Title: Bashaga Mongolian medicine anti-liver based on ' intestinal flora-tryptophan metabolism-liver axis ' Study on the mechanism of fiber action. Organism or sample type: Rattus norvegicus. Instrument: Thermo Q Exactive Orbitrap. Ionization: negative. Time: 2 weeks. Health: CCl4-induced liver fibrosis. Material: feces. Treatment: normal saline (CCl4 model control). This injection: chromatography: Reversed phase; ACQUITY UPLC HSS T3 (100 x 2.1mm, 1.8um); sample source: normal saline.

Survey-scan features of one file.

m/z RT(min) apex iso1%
428.871 9.34 2.5e4 -
413.306 9.38 3.6e5 25
106.040 9.38 1.4e5 -
125.872 9.38 9.7e4 -
447.349 9.38 7.7e4 -
127.869 9.38 7.5e4 -
481.354 9.38 7.0e4 38
221.842 9.38 4.9e4 -
290.854 9.38 4.2e4 -
377.166 9.38 4.1e4 -
161.849 9.38 3.9e4 -
426.828 9.38 2.5e4 -
417.917 9.38 2.4e4 -
199.886 9.38 2.0e4 -
159.859 9.38 2.0e4 -
176.836 9.38 1.9e4 -
505.354 9.38 1.9e4 -
121.903 9.38 1.8e4 -
259.878 9.38 1.8e4 -
205.839 9.41 1.3e5 -
356.281 9.41 8.9e4 -
715.500 9.41 6.3e4 -
234.855 9.41 2.4e4 -
145.050 9.41 2.3e4 -
229.874 9.41 2.1e4 -
379.163 9.41 2.1e4 -
415.877 9.41 2.0e4 -
355.849 9.41 2.0e4 -
123.008 9.41 2.0e4 -
286.884 9.41 1.8e4 -
173.925 9.44 1.7e5 -
234.820 9.44 1.4e5 -
163.896 9.44 1.0e5 -
435.312 9.44 8.4e4 -
119.906 9.44 6.2e4 -
425.283 9.44 5.6e4 -
236.817 9.44 5.2e4 -
391.216 9.44 4.3e4 -
490.331 9.44 3.9e4 -
407.257 9.44 3.5e4 -
198.864 9.44 3.5e4 -
146.024 9.44 3.0e4 -
550.148 9.44 3.0e4 -
218.825 9.44 2.9e4 -
163.846 9.44 2.9e4 -
638.472 9.44 2.8e4 -
621.436 9.44 2.7e4 -
323.814 9.44 2.6e4 -
191.846 9.44 2.2e4 -
342.855 9.44 2.1e4 -
496.282 9.44 1.8e4 -
433.332 9.47 2.9e5 30
471.348 9.47 5.9e4 -
116.924 9.47 5.0e4 -
324.846 9.47 4.4e4 -
209.833 9.47 4.0e4 -
142.040 9.47 2.2e4 -
477.323 9.47 2.1e4 -
519.369 9.47 2.1e4 -
760.518 9.47 2.0e4 -
138.018 9.47 2.0e4 -
297.243 9.51 4.3e5 -
505.227 9.51 3.7e5 -
473.289 9.51 2.4e5 -
427.283 9.51 2.4e5 30
455.317 9.51 2.3e5 -
498.344 9.51 2.0e5 -
465.232 9.51 1.7e5 30
146.923 9.51 1.6e5 -
413.142 9.51 1.3e5 -
593.370 9.51 1.0e5 -
471.325 9.51 9.8e4 -
415.139 9.51 9.8e4 -
512.305 9.51 8.6e4 21
505.154 9.51 8.2e4 -
496.328 9.51 6.8e4 -
152.886 9.51 6.6e4 -
321.044 9.51 4.0e4 -
523.308 9.51 3.9e4 -
335.863 9.51 2.7e4 -
377.106 9.51 2.4e4 -
716.502 9.51 2.4e4 -
471.311 9.54 4.0e5 29
452.187 9.54 2.2e5 -
488.164 9.54 2.0e5 -
449.148 9.54 1.3e5 -
486.120 9.54 1.1e5 -
148.918 9.54 9.0e4 -
441.334 9.54 7.4e4 -
420.117 9.54 6.8e4 -
417.137 9.54 6.4e4 -
441.301 9.54 4.3e4 -
501.344 9.54 3.7e4 -
359.190 9.54 2.5e4 -
430.145 9.58 1.6e5 -
411.127 9.58 1.5e5 27
106.040 9.58 1.4e5 -
564.338 9.58 1.3e5 35
499.310 9.58 1.0e5 -
537.320 9.58 8.1e4 -
